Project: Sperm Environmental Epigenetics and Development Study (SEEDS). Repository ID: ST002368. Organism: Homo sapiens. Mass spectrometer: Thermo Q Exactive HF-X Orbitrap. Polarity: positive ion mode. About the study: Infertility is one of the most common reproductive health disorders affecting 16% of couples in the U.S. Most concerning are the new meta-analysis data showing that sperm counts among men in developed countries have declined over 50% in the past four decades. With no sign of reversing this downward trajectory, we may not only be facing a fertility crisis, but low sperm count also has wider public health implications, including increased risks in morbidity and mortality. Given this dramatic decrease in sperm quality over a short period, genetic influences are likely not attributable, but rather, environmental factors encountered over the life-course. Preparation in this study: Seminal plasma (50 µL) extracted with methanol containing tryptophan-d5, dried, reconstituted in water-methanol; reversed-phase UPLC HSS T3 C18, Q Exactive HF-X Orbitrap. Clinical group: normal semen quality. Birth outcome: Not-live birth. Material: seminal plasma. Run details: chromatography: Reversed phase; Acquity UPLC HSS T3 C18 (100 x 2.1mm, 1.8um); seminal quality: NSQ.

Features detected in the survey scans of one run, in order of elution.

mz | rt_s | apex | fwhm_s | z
111.0109 | 81 | 2.8e7 | 6 | -
261.0608 | 81 | 2.2e7 | 4 | -
338.0879 | 81 | 1.9e7 | 4 | 2
96.9952 | 81 | 1.9e7 | 6 | -
178.0575 | 81 | 1.8e7 | 6 | 1
505.2443 | 81 | 1.5e7 | 3 | -
149.0266 | 81 | 1.3e7 | 6 | -
266.9980 | 81 | 1.0e7 | 7 | -
525.2181 | 81 | 1.0e7 | 5 | -
501.2417 | 81 | 9.0e6 | 3 | -
160.0469 | 81 | 8.5e6 | 5 | -
336.0966 | 81 | 8.4e6 | 4 | -
223.0471 | 81 | 8.2e6 | 4 | -
351.0740 | 81 | 7.4e6 | 5 | -
131.0160 | 81 | 7.1e6 | 5 | -
191.0734 | 81 | 6.8e6 | 4 | -
136.0105 | 81 | 6.5e6 | 5 | -
297.0312 | 81 | 6.3e6 | 7 | -
461.0593 | 81 | 6.2e6 | 4 | -
174.9726 | 81 | 6.1e6 | 4 | -
251.0346 | 81 | 5.7e6 | 5 | -
147.0473 | 81 | 4.7e6 | 5 | -
123.0109 | 81 | 4.4e6 | 5 | -
188.9881 | 81 | 4.2e6 | 4 | -
442.0408 | 81 | 3.7e6 | 4 | -
224.0632 | 81 | 3.6e6 | 48 | -
447.1324 | 81 | 3.5e6 | 5 | -
201.0870 | 81 | 3.3e6 | 4 | -
251.0257 | 81 | 3.0e6 | 6 | -
443.0532 | 81 | 3.0e6 | 5 | -
95.0159 | 81 | 2.8e6 | 5 | -
237.0245 | 81 | 2.7e6 | 5 | -
433.0460 | 81 | 2.6e6 | 4 | -
479.0704 | 81 | 2.6e6 | 4 | -
230.1054 | 81 | 2.6e6 | 5 | -
313.0034 | 81 | 2.5e6 | 5 | -
133.0317 | 81 | 2.4e6 | 5 | -
249.0763 | 81 | 2.3e6 | 5 | -
81.0699 | 81 | 2.3e6 | 36 | -
130.0469 | 81 | 2.2e6 | 6 | -
275.0345 | 81 | 2.1e6 | 5 | -
125.0266 | 81 | 2.0e6 | 5 | -
459.0253 | 81 | 2.0e6 | 5 | -
78.9846 | 81 | 1.9e6 | 5 | -
311.9955 | 81 | 1.9e6 | 5 | -
231.0332 | 81 | 1.8e6 | 5 | -
257.0240 | 81 | 1.6e6 | 5 | -
429.1219 | 81 | 1.5e6 | 6 | -
240.0384 | 81 | 1.5e6 | 5 | -
105.0007 | 81 | 1.3e6 | 5 | -
237.0900 | 81 | 1.3e6 | 5 | -
289.0217 | 81 | 1.3e6 | 5 | -
81.0003 | 81 | 1.2e6 | 5 | -
265.9903 | 81 | 1.2e6 | 5 | -
124.9902 | 81 | 1.1e6 | 5 | -
212.0948 | 81 | 1.0e6 | 5 | -
119.0160 | 81 | 9.5e5 | 5 | -
191.5896 | 81 | 7.9e5 | 7 | -
113.0077 | 81 | 7.8e5 | 5 | -
346.1243 | 83 | 8.9e6 | 5 | -
117.0003 | 83 | 4.1e6 | 5 | -
246.1448 | 83 | 3.3e6 | 4 | -
270.1640 | 83 | 3.0e6 | 6 | -
126.0167 | 83 | 2.5e6 | 6 | -
639.2472 | 83 | 1.5e6 | 5 | -
615.2849 | 84 | 4.4e6 | 6 | 1
403.2025 | 84 | 1.8e6 | 9 | 3
140.0683 | 84 | 1.6e6 | 7 | -
260.9930 | 84 | 7.7e5 | 7 | -
96.0444 | 85 | 9.6e6 | 5 | -
157.0132 | 85 | 9.4e6 | 4 | -
229.9747 | 85 | 7.1e6 | 5 | -
111.0077 | 85 | 5.8e6 | 4 | -
153.1275 | 85 | 3.8e6 | 36 | -
153.0353 | 85 | 2.3e6 | 7 | -
214.0023 | 85 | 2.2e6 | 5 | -
232.0129 | 85 | 2.0e6 | 4 | -
124.0390 | 85 | 1.1e6 | 24 | -
175.0238 | 86 | 1.2e7 | 5 | -
229.1546 | 86 | 7.2e6 | 44 | -
149.9611 | 86 | 5.1e6 | 12 | -
90.9477 | 86 | 3.1e6 | 10 | -
158.0166 | 86 | 3.1e6 | 4 | -
227.1026 | 86 | 1.8e6 | 18 | -
184.0581 | 86 | 1.5e6 | 4 | -
203.0027 | 86 | 1.3e6 | 5 | -
161.0122 | 86 | 9.1e5 | 6 | -
147.0764 | 88 | 1.0e7 | 5 | -
116.1071 | 88 | 3.6e6 | 4 | -
132.0656 | 88 | 3.0e6 | 6 | -
215.1391 | 88 | 1.5e6 | 9 | -
191.9721 | 88 | 1.3e6 | 15 | -
187.0081 | 88 | 1.1e6 | 9 | -
176.9845 | 88 | 8.0e5 | 15 | -
123.9455 | 88 | 8.0e5 | 7 | -
91.0543 | 89 | 1.8e7 | 4 | -
119.0492 | 89 | 7.2e6 | 3 | -
297.0823 | 89 | 6.2e6 | 146 | -
159.0132 | 89 | 2.9e6 | 15 | -
148.9759 | 89 | 1.9e6 | 7 | -
164.9482 | 89 | 1.3e6 | 10 | -
122.9740 | 89 | 9.6e5 | 9 | -
129.0659 | 89 | 9.0e5 | 19 | -
445.5315 | 89 | 8.6e5 | 5 | -
102.9703 | 90 | 1.3e7 | 10 | -
150.9689 | 90 | 9.7e6 | 10 | -
132.9584 | 90 | 9.0e6 | 10 | -
120.9809 | 90 | 8.8e6 | 16 | -
136.9533 | 90 | 8.2e6 | 10 | -
84.9597 | 90 | 7.4e6 | 11 | -
163.9767 | 90 | 6.2e6 | 14 | -
118.9427 | 90 | 5.5e6 | 16 | -
149.9611 | 90 | 5.4e6 | 4 | -
414.4363 | 90 | 5.1e6 | 4 | -
414.6871 | 90 | 4.5e6 | 4 | -
167.9716 | 90 | 1.6e6 | 13 | -
130.9653 | 90 | 1.3e6 | 7 | -
199.1077 | 90 | 1.3e6 | 9 | -
149.0026 | 90 | 1.2e6 | 7 | -
178.9638 | 90 | 9.3e5 | 9 | -
356.4189 | 91 | 2.2e7 | 5 | -
474.5556 | 91 | 1.8e7 | 5 | -
127.0615 | 91 | 1.3e7 | 4 | -
356.6699 | 91 | 5.8e6 | 5 | -
190.0711 | 91 | 4.0e6 | 11 | -
225.0604 | 91 | 2.1e6 | 49 | -
245.1131 | 91 | 1.5e6 | 18 | -
202.1185 | 91 | 1.4e6 | 11 | -
262.1284 | 91 | 1.3e6 | 4 | -
828.3678 | 91 | 1.2e6 | 4 | -
711.3300 | 92 | 5.5e6 | 3 | -
94.0652 | 92 | 1.6e6 | 9 | -
729.3280 | 94 | 2.4e7 | 6 | 1
109.0649 | 94 | 2.3e7 | 6 | 1
167.0590 | 94 | 1.3e7 | 6 | 1
167.0614 | 94 | 1.0e7 | 6 | 1
77.0386 | 94 | 9.8e6 | 3 | -
200.1280 | 94 | 9.3e6 | 3 | -
137.0729 | 94 | 7.3e6 | 7 | -
94.0413 | 94 | 7.1e6 | 6 | -
361.1393 | 94 | 5.9e6 | 4 | -
108.0808 | 94 | 5.4e6 | 6 | -
135.0680 | 94 | 5.3e6 | 8 | -
147.0412 | 94 | 5.1e6 | 4 | -
117.0573 | 94 | 4.4e6 | 6 | -
164.0706 | 94 | 3.3e6 | 7 | -
108.0524 | 94 | 3.2e6 | 8 | -
102.0465 | 94 | 2.1e6 | 4 | -
89.0386 | 94 | 1.8e6 | 5 | -
79.0543 | 94 | 1.6e6 | 3 | -
134.0601 | 94 | 1.6e6 | 10 | -
122.0601 | 94 | 1.5e6 | 9 | -
171.1493 | 94 | 1.2e6 | 12 | -
120.0569 | 95 | 5.5e6 | 7 | -
384.1408 | 95 | 4.3e6 | 5 | -
366.1704 | 95 | 3.6e6 | 12 | -
138.0632 | 95 | 3.5e6 | 7 | -
93.0700 | 95 | 3.4e6 | 7 | -
417.0742 | 95 | 3.3e6 | 5 | -
246.1447 | 95 | 3.2e6 | 3 | -
392.1266 | 95 | 2.9e6 | 7 | 2
147.0477 | 95 | 2.6e6 | 4 | -
149.0484 | 95 | 1.7e6 | 5 | -
181.5757 | 95 | 1.2e6 | 4 | -
127.0503 | 95 | 9.1e5 | 50 | -
136.0794 | 96 | 1.8e7 | 4 | -
136.0790 | 96 | 1.0e7 | 7 | -
165.0580 | 96 | 8.5e6 | 7 | -
182.6996 | 96 | 5.7e6 | 5 | -
181.4659 | 96 | 5.2e6 | 5 | -
290.1598 | 96 | 3.7e6 | 7 | -
371.1448 | 96 | 3.7e6 | 5 | -
282.0059 | 96 | 3.4e6 | 7 | -
401.1019 | 96 | 2.7e6 | 5 | -
136.0465 | 96 | 2.5e6 | 5 | -
403.1708 | 96 | 1.8e6 | 7 | -
391.6231 | 96 | 1.5e6 | 7 | -
281.0509 | 96 | 1.3e6 | 28 | -
204.0632 | 97 | 2.6e7 | 8 | 1
166.0862 | 97 | 4.4e6 | 4 | -
266.0334 | 97 | 3.4e6 | 8 | -
136.0656 | 97 | 2.8e6 | 5 | -
239.1002 | 98 | 3.7e6 | 7 | -
148.9754 | 98 | 1.5e6 | 5 | -
124.0393 | 98 | 1.1e6 | 16 | -
101.0234 | 98 | 8.8e5 | 7 | -
118.1227 | 99 | 1.3e7 | 9 | 1
150.9689 | 99 | 1.1e7 | 6 | -
132.9583 | 99 | 1.1e7 | 7 | -
136.9533 | 99 | 1.0e7 | 6 | -
84.9597 | 99 | 9.1e6 | 7 | -
163.9767 | 99 | 8.7e6 | 7 | -
149.9611 | 99 | 7.7e6 | 7 | -
118.9427 | 99 | 7.2e6 | 6 | -
244.0791 | 99 | 4.2e6 | 7 | -
116.9860 | 99 | 4.2e6 | 7 | -
159.0132 | 99 | 3.7e6 | 6 | -
90.9478 | 99 | 3.5e6 | 7 | -
134.9965 | 99 | 2.8e6 | 6 | -
104.9634 | 99 | 2.7e6 | 7 | -
144.9976 | 99 | 2.6e6 | 5 | -
164.9846 | 99 | 2.6e6 | 6 | -
167.9716 | 99 | 2.4e6 | 6 | -
289.8032 | 99 | 2.3e6 | 7 | -
172.9925 | 99 | 2.3e6 | 7 | -
177.9563 | 99 | 1.9e6 | 6 | -
164.9482 | 99 | 1.8e6 | 5 | -
99.0440 | 99 | 1.7e6 | 13 | -
181.9883 | 99 | 1.5e6 | 9 | -
108.9584 | 99 | 1.5e6 | 5 | -
191.9722 | 99 | 1.4e6 | 6 | -
130.9653 | 99 | 1.3e6 | 5 | -
111.0233 | 99 | 1.3e6 | 5 | -
76.0393 | 99 | 1.2e6 | 9 | -
178.9639 | 99 | 1.2e6 | 5 | -
130.9820 | 99 | 1.1e6 | 5 | -
187.0082 | 99 | 1.1e6 | 5 | -
129.1387 | 99 | 9.9e5 | 6 | -
152.9693 | 99 | 9.3e5 | 5 | -
100.0393 | 99 | 8.5e5 | 145 | -
122.9740 | 99 | 8.1e5 | 6 | -
230.1580 | 99 | 8.1e5 | 13 | -
107.9505 | 99 | 7.7e5 | 5 | -
295.8067 | 100 | 1.3e7 | 7 | 3
215.0162 | 100 | 6.1e6 | 6 | -
98.9842 | 100 | 5.2e6 | 7 | -
254.7852 | 100 | 4.3e6 | 6 | -
191.0550 | 100 | 3.5e6 | 5 | -
344.1339 | 100 | 3.3e6 | 8 | -
129.0183 | 100 | 2.9e6 | 6 | -
213.1233 | 100 | 2.2e6 | 25 | -
213.0369 | 100 | 2.2e6 | 5 | -
203.0526 | 100 | 2.0e6 | 5 | -
326.1233 | 100 | 1.1e6 | 5 | -
100.0757 | 100 | 9.2e5 | 16 | -
180.0869 | 100 | 8.2e5 | 6 | -
200.1281 | 102 | 2.6e7 | 4 | -
230.1863 | 102 | 2.4e7 | 5 | 1
322.0766 | 102 | 6.6e6 | 5 | -
344.0585 | 102 | 5.4e6 | 4 | -
345.0014 | 102 | 5.0e6 | 5 | -
329.0290 | 102 | 4.6e6 | 4 | -
203.2230 | 102 | 4.0e6 | 16 | -
343.9935 | 102 | 2.8e6 | 4 | -
376.1583 | 102 | 2.6e6 | 13 | -
192.1019 | 102 | 1.7e6 | 5 | -
161.0445 | 102 | 9.9e5 | 16 | -
508.1198 | 103 | 1.7e7 | 5 | 2
489.1463 | 103 | 1.5e7 | 3 | -
386.0847 | 103 | 1.5e7 | 5 | 2
96.0080 | 103 | 1.2e7 | 5 | -
260.1603 | 103 | 7.8e6 | 6 | -
114.0317 | 103 | 7.6e6 | 3 | -
373.1352 | 103 | 7.5e6 | 8 | 1
542.0578 | 103 | 7.0e6 | 5 | -
97.0284 | 103 | 5.4e6 | 5 | -
543.0661 | 103 | 4.6e6 | 5 | -
133.0494 | 103 | 4.5e6 | 5 | -
315.6454 | 103 | 3.5e6 | 5 | -
395.1171 | 103 | 3.1e6 | 5 | -
630.6562 | 103 | 2.6e6 | 3 | -
418.5371 | 103 | 2.4e6 | 7 | -
268.0558 | 103 | 2.2e6 | 5 | -
289.2000 | 103 | 1.9e6 | 5 | -
283.0325 | 103 | 1.5e6 | 9 | -
262.1283 | 103 | 1.2e6 | 7 | -
284.1127 | 103 | 1.2e6 | 13 | -
511.1284 | 104 | 9.1e6 | 5 | 1
133.1020 | 104 | 4.4e6 | 5 | -
97.0648 | 104 | 1.4e6 | 10 | -
172.1332 | 104 | 1.3e6 | 9 | -
182.0672 | 105 | 2.6e7 | 5 | -
263.1963 | 105 | 1.6e7 | 6 | -
87.0935 | 105 | 7.5e6 | 6 | -
115.0754 | 105 | 6.6e6 | 7 | -
365.6136 | 105 | 2.7e6 | 5 | -
180.0516 | 105 | 2.3e6 | 3 | -
114.0914 | 105 | 2.2e6 | 14 | -
75.0314 | 105 | 1.8e6 | 5 | -
70.0733 | 105 | 1.5e6 | 6 | -
307.5848 | 105 | 8.0e5 | 6 | -
154.0838 | 106 | 2.4e7 | 5 | -
132.0063 | 106 | 8.8e6 | 12 | -
132.0835 | 106 | 3.4e6 | 6 | -
255.0950 | 106 | 3.2e6 | 5 | -
135.1097 | 106 | 2.1e6 | 6 | -
314.1232 | 106 | 1.2e6 | 6 | -
194.0449 | 106 | 8.1e5 | 9 | -
241.1545 | 108 | 8.1e6 | 25 | 1
322.0766 | 108 | 5.6e6 | 5 | -
453.1713 | 108 | 2.7e6 | 5 | -
187.1077 | 108 | 1.6e6 | 11 | -
502.1233 | 108 | 8.6e5 | 5 | -
234.1084 | 109 | 3.6e6 | 7 | -
132.1311 | 109 | 3.4e6 | 16 | -
217.0819 | 109 | 9.1e5 | 6 | -
377.9262 | 110 | 1.3e7 | 4 | 2
102.9703 | 110 | 1.2e7 | 7 | -
139.0027 | 110 | 1.1e7 | 8 | -
378.1770 | 110 | 9.3e6 | 5 | -
118.1227 | 110 | 8.7e6 | 7 | -
331.1610 | 110 | 8.5e6 | 5 | 2
120.9809 | 110 | 7.7e6 | 7 | -
132.9582 | 110 | 7.6e6 | 7 | -
154.0475 | 110 | 7.5e6 | 5 | -
157.0132 | 110 | 5.8e6 | 6 | -
503.5662 | 110 | 4.6e6 | 4 | 3
98.9842 | 110 | 4.3e6 | 7 | -
90.0550 | 110 | 3.8e6 | 9 | -
242.6293 | 110 | 3.5e6 | 5 | -
132.0661 | 110 | 3.4e6 | 12 | -
359.1559 | 110 | 3.4e6 | 6 | -
307.0830 | 110 | 2.7e6 | 10 | -
111.0077 | 110 | 2.5e6 | 8 | -
339.6504 | 110 | 2.1e6 | 5 | -
326.1233 | 110 | 1.1e6 | 19 | -
434.2013 | 112 | 5.5e6 | 5 | 2
132.0903 | 112 | 4.5e6 | 10 | -
197.0056 | 112 | 3.6e6 | 9 | -
196.0829 | 112 | 2.8e6 | 4 | -
224.1029 | 112 | 2.2e6 | 8 | -
473.7147 | 112 | 1.7e6 | 6 | -
177.0659 | 113 | 2.8e6 | 6 | -
218.9876 | 113 | 1.7e6 | 5 | -
243.1834 | 113 | 1.1e6 | 9 | -
263.1963 | 114 | 2.3e7 | 6 | 1
132.4839 | 114 | 6.5e6 | 8 | -
131.7211 | 114 | 6.0e6 | 9 | 3
317.1157 | 114 | 3.5e6 | 9 | -
332.1214 | 114 | 3.2e6 | 5 | -
75.0316 | 114 | 2.6e6 | 9 | -
528.4206 | 114 | 2.5e6 | 9 | -
432.2379 | 114 | 2.3e6 | 10 | -
73.0285 | 114 | 2.0e6 | 9 | -
528.4059 | 114 | 1.9e6 | 14 | -
204.0631 | 114 | 1.9e6 | 10 | -
301.1433 | 114 | 1.4e6 | 7 | -
347.1487 | 114 | 1.3e6 | 9 | -
316.1366 | 114 | 1.2e6 | 8 | -
339.0976 | 114 | 1.1e6 | 12 | -
129.1388 | 114 | 1.0e6 | 37 | -
448.2108 | 114 | 9.8e5 | 7 | -
131.1185 | 114 | 9.6e5 | 12 | -
363.1211 | 114 | 8.1e5 | 7 | -
166.0723 | 115 | 8.6e6 | 7 | -
244.0790 | 115 | 6.6e6 | 13 | 1
188.0542 | 115 | 5.1e6 | 5 | -
87.1029 | 115 | 2.5e6 | 5 | -
285.1783 | 115 | 2.3e6 | 7 | -
232.0266 | 115 | 2.2e6 | 10 | -
324.1286 | 115 | 8.9e5 | 9 | -
216.0542 | 117 | 2.3e6 | 10 | -
221.0645 | 117 | 1.2e6 | 16 | -
176.0658 | 118 | 5.6e6 | 9 | -
203.0526 | 118 | 2.4e6 | 19 | -
158.1176 | 118 | 1.4e6 | 23 | -
127.0386 | 119 | 3.9e6 | 12 | -
230.1135 | 121 | 8.4e6 | 7 | 2
338.1688 | 121 | 3.0e6 | 8 | 2
158.0813 | 121 | 1.9e6 | 7 | -
163.0602 | 121 | 1.1e6 | 68 | -
102.9703 | 122 | 1.4e7 | 6 | -
150.9689 | 122 | 9.8e6 | 8 | -
204.9794 | 122 | 9.5e6 | 4 | -
189.0071 | 122 | 7.9e6 | 4 | -
87.0441 | 122 | 6.1e6 | 6 | -
105.0547 | 122 | 4.8e6 | 4 | -
231.0975 | 122 | 3.3e6 | 6 | -
344.1338 | 122 | 2.9e6 | 6 | -
207.0176 | 122 | 2.5e6 | 4 | -
115.0391 | 122 | 1.6e6 | 30 | -
221.9822 | 122 | 1.3e6 | 4 | -
226.0685 | 122 | 1.0e6 | 16 | -
253.0794 | 122 | 9.8e5 | 6 | -
138.0550 | 122 | 9.8e5 | 9 | -
362.8437 | 122 | 9.5e5 | 10 | -
350.8405 | 124 | 2.1e7 | 7 | 3
120.9809 | 124 | 1.1e7 | 7 | -
229.1239 | 124 | 9.2e6 | 9 | 2
314.1233 | 124 | 4.7e6 | 7 | 1
259.0924 | 124 | 4.6e6 | 7 | -
140.0684 | 124 | 3.2e6 | 13 | -
296.1128 | 124 | 1.6e6 | 9 | -
161.0122 | 124 | 1.5e6 | 30 | -
281.0743 | 124 | 1.4e6 | 7 | -
124.0371 | 124 | 1.1e6 | 27 | -
174.1238 | 124 | 1.0e6 | 6 | -
130.9820 | 124 | 9.7e5 | 28 | -
266.6398 | 125 | 2.1e7 | 7 | 2
98.9843 | 125 | 4.7e6 | 28 | -
90.9478 | 125 | 4.4e6 | 43 | -
257.6345 | 125 | 4.4e6 | 7 | 2
248.6293 | 125 | 1.1e6 | 7 | -
180.1020 | 125 | 1.0e6 | 6 | -
105.0034 | 125 | 7.9e5 | 42 | -
372.9443 | 126 | 3.0e6 | 9 | 2
144.9976 | 126 | 2.8e6 | 44 | -
415.6923 | 126 | 2.5e6 | 9 | 2
415.9430 | 126 | 2.2e6 | 9 | -
177.9562 | 126 | 1.9e6 | 40 | -
